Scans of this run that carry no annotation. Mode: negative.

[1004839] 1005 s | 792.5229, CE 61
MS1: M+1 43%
mz:
168.0397 224.0662 255.2288 256.2300 279.2284 280.2318 281.2436 282.2485
norm. int.:
26 7 64 9 100 24 50 7

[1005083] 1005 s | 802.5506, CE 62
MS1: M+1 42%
mz:
152.9931 168.0403 224.0620 255.2276 256.2323 279.2274 280.2314 281.2417 282.2457
norm. int.:
4 18 5 57 11 100 18 42 7

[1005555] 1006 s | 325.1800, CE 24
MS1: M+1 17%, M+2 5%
mz:
183.0081 184.0137 185.0170 193.0045 197.0233 202.9904 216.9836 218.9835 227.0663 238.9882 240.9821 241.9811 242.9822 243.9378 252.9839 264.9809 266.9807 278.9833 279.9644 287.9760 288.9880 289.8415 293.9762 300.9794 304.9813 305.9201 305.9828 306.0190 306.9788 308.9966 325.1779
norm. int.:
74 20 4 3 3 3 4 7 3 8 5 4 22 3 4 5 7 7 3 4 3 4 3 4 22 5 4 4 6 5 100

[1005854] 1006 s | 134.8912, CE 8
mz:
100.9238 100.9458 101.9200 116.9931 134.8911
norm. int.:
26 1 9 7 100

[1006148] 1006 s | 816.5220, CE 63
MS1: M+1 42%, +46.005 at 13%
mz:
168.0390 224.0643 255.2270 256.2325 268.9754 279.2283 280.2305 281.2437 283.2624 285.2170 303.2263 304.2323 305.2436 306.2501 325.1757
norm. int.:
90 16 92 15 4 100 22 30 13 4 47 10 45 7 4

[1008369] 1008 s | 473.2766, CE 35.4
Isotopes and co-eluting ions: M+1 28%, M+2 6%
mz:
106.8971 130.9875 140.0010 170.8684 192.9866 194.9848 195.0025 205.1537 206.1602 213.0081 214.9949 217.0061 220.9738 230.9802 250.9713 267.1116 268.9742 279.9836 302.9659 302.9808 305.9777 328.9743 335.9678 346.9825 352.9714 392.9850 400.9395 405.9745 411.0408 412.9853 414.9537 454.9940 457.2174 457.2438 458.2476 473.2754
norm. int.:
2 3 2 2 2 3 3 9 2 3 2 2 2 3 2 2 2 3 3 3 2 4 3 2 2 3 2 2 2 2 2 2 2 8 4 100

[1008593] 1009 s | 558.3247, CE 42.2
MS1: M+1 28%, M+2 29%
mz:
152.9910 168.0393 224.0648 281.2425 282.2461 283.2589 284.2621
norm. int.:
4 7 13 13 6 100 25

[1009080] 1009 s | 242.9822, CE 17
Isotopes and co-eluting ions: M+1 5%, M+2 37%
mz:
114.0215 118.8977 118.9776 128.9918 134.8942 138.9725 141.9188 142.9246 148.8567 156.9655 162.8346 164.8315 173.9701 176.9932 177.0132 178.9894 179.9883 180.9861 181.9127 184.8747 184.9915 185.8751 194.9799 196.9930 202.9609 202.9895 204.9514 204.9819 206.9988 210.9096 212.8217 216.9766 224.0022 224.9927 226.9872 242.9795
norm. int.:
22 13 11 40 15 13 10 14 10 18 14 14 10 12 19 46 9 59 12 18 15 15 11 8 12 22 13 31 10 8 26 33 16 18 11 100

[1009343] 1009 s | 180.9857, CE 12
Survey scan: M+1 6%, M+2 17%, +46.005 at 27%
mz:
104.9938 110.9819 116.9673 116.9919 130.9918 132.9879 135.0036 136.0037 138.9030 139.1117 141.8649 143.8552 145.8592 146.8660 148.8979 152.9906 154.9842 159.8667 162.9990 180.9868
norm. int.:
14 8 5 58 19 9 14 5 14 22 5 34 21 9 32 24 6 11 21 100

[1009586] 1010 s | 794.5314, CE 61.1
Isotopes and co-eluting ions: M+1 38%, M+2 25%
mz:
168.0381 206.0526 224.0662 255.2279 256.2318 257.2344 279.2279 280.2315 281.2427 282.2453 283.2511
norm. int.:
43 5 5 100 26 5 59 38 95 17 7

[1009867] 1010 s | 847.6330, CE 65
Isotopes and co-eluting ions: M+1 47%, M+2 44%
mz:
168.0393 255.2280 283.2593
norm. int.:
100 7 4

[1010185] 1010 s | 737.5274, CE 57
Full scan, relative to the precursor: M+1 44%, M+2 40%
mz:
168.0387 169.0428
norm. int.:
100 9

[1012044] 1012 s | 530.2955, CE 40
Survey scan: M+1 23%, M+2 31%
mz:
224.0653 255.2290 256.2314
norm. int.:
7 100 23

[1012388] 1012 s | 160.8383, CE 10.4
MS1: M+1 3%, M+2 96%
mz:
100.9238 116.9252 117.9257 118.0083 118.8985 118.9825 120.9314 142.9243 143.8574 143.9234 160.8387
norm. int.:
32 100 47 13 11 56 46 7 18 45 96

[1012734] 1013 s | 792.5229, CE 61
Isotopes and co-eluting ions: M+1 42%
mz:
168.0394 255.2277 256.2314 279.2274 280.2317 281.2417 282.2466
norm. int.:
19 58 10 100 22 40 7

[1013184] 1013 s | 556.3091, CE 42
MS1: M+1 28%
mz:
152.9903 168.0395 224.0650 279.2289 280.2299 281.2437 282.2451 283.2596 284.2634
norm. int.:
4 9 19 18 6 58 13 100 12

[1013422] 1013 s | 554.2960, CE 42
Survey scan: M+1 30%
mz:
152.9916 168.0390 224.0631 242.0742 279.2276 280.2306 281.2437 282.2483 283.2586
norm. int.:
8 12 16 6 100 22 78 19 31

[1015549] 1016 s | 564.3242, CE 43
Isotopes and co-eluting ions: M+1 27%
mz:
152.9930 168.0369 224.0653 279.2280 280.2310 281.2433 282.2474 283.2581
norm. int.:
17 9 32 100 18 79 21 41

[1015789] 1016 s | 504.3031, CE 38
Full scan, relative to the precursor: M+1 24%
mz:
152.9915 168.0398 224.0633 279.2281 280.2299 281.2430 282.2065 282.2458 283.2593
norm. int.:
9 12 23 100 22 91 4 21 35

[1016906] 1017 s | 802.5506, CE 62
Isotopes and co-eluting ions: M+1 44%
mz:
116.9210 168.0402 170.9078 224.0663 255.2287 256.2316 269.2415 279.2285 280.2315 281.2413 282.2420 292.9795 305.2410 307.2576 328.9795
norm. int.:
7 25 6 12 66 12 5 100 19 50 7 5 7 5 6

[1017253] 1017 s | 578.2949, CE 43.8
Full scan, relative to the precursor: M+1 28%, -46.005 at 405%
mz:
128.9003 134.9800 152.9913 153.0763 164.9874 168.0349 169.0418 179.8393 184.9978 205.1871 206.1959 224.0649 225.0620 242.0764 259.2150 259.2368 264.9852 283.1909 286.2294 291.0105 294.9958 296.2592 296.9977 302.2173 303.1689 303.2278 304.2308 304.9785 305.2433 306.2478 307.2570 340.9798 388.9777 392.9897 415.9596 531.3250
norm. int.:
4 9 26 7 4 20 6 5 4 9 4 59 12 19 5 8 4 5 4 7 7 6 5 4 5 100 23 8 94 41 25 12 5 5 5 5

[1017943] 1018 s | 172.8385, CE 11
mz:
102.9884 104.9905 116.9254 128.8629 130.9343 130.9620 134.9754 136.8585 136.9358 137.8716 141.8651
norm. int.:
23 38 90 14 11 100 30 14 23 11 69

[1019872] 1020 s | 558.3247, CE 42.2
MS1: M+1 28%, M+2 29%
mz:
152.9922 168.0377 224.0657 281.2424 283.2595 284.2617
norm. int.:
4 5 9 15 100 27

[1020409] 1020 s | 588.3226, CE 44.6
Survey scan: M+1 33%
mz:
152.0836 152.9912 153.9959 168.0381 170.9844 188.8206 194.0435 194.1251 214.9899 224.0631 225.0563 225.0720 226.0701 232.2161 255.2273 256.2225 259.2366 261.2574 286.2127 296.9782 303.2015 303.2281 304.2276 305.1930 305.2426 305.9826 306.2451 311.2928 313.2976 328.9840 330.9970 347.9812 366.9816 374.9878 404.9868 484.9784
norm. int.:
5 33 12 19 7 9 9 9 9 52 11 8 9 6 22 10 10 6 6 11 9 26 13 10 100 8 38 11 7 6 12 7 7 6 8 7

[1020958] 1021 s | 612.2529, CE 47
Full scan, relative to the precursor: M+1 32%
mz:
116.9252 117.9257 168.0400 224.0636 337.3054
norm. int.:
100 19 5 8 11

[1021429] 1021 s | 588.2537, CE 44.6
mz:
101.0711 109.0445 122.9808 131.9259 152.9814 152.9908 168.0385 168.9857 176.8539 178.9900 182.1295 191.1048 224.0627 231.2087 240.9660 242.0753 255.2279 286.9908 294.7942 303.1750 303.2272 304.2275 304.2609 305.1991 305.2434 306.2478 310.9948 312.9799 319.0247 322.9641 326.9770 327.0229 341.9889 343.9738 377.9631 488.9701
norm. int.:
13 7 11 6 9 11 21 8 7 7 10 6 28 6 9 7 32 5 5 6 54 17 11 14 100 39 7 8 7 9 6 8 7 5 5 7

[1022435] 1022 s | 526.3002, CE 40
mz:
168.0393 224.0642 253.2121 255.2280
norm. int.:
5 9 5 100

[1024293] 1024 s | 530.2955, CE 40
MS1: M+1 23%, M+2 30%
mz:
224.0651 255.2281 256.2312
norm. int.:
6 100 21

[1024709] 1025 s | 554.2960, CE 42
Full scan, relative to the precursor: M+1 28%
mz:
152.9915 224.0640 242.0770 279.2278 280.2318 281.2430 282.2467 283.2584
norm. int.:
8 19 6 100 22 55 16 15

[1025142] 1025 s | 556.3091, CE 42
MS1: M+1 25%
mz:
152.9925 168.0399 224.0659 242.0746 279.1743 279.2276 280.2303 281.1978 281.2427 282.2466 283.2107 283.2585 284.2617
norm. int.:
11 16 20 8 5 29 12 6 89 31 5 100 19

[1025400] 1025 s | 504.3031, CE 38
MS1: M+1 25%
mz:
152.9899 168.0383 217.0267 224.0648 227.2010 242.0769 262.9754 279.1913 279.2281 280.2291 281.2425 282.2479 283.2111 283.2598 413.0974
norm. int.:
9 18 5 22 8 11 4 9 100 22 56 9 4 25 4

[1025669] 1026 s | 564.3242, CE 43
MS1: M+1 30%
mz:
122.9758 152.9922 168.0352 224.0650 242.0784 279.2284 280.2326 281.2440 282.2486 283.2603
norm. int.:
5 12 9 30 6 100 30 66 23 28

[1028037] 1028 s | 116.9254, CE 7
mz:
100.9065 100.9232 101.9236 116.9255
norm. int.:
11 40 9 100

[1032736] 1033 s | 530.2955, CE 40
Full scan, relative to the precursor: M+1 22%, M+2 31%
mz:
224.0658 255.2276 256.2317
norm. int.:
16 100 18

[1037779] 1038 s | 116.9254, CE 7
mz:
100.9204 101.9218 116.9250
norm. int.:
27 9 100

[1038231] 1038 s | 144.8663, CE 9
mz:
100.9556 100.9767 101.0010
norm. int.:
32 100 41

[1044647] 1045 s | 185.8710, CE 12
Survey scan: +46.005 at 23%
mz:
106.9871 120.9462 124.9458 124.9783 127.8663 128.8873 140.9498 141.8652 142.9201 142.9503 143.8622 145.8590 147.9009 148.9021 148.9774 149.8646 149.8897 150.8960 150.9787 151.8600 157.0353 168.8490 168.8616 172.8616 185.8701
norm. int.:
15 14 34 14 5 4 5 76 21 15 100 12 14 6 14 25 39 6 10 5 7 16 9 11 16

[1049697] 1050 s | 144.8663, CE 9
mz:
100.9975 116.9023
norm. int.:
74 100

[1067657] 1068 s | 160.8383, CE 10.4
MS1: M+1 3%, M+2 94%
mz:
116.9230 118.0288 118.9011 119.8839 143.8626 160.8373
norm. int.:
6 3 9 7 9 100

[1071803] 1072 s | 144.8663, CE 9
mz:
102.9491 144.8646
norm. int.:
12 100

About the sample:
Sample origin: Homo sapiens
Acquired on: Agilent 6550 QTOF
Sample: clinical group: unexplained infertility; method: RPLC negative mode; material: follicular fluid; sample source: Follicular fluid; fertility status: UI
Title: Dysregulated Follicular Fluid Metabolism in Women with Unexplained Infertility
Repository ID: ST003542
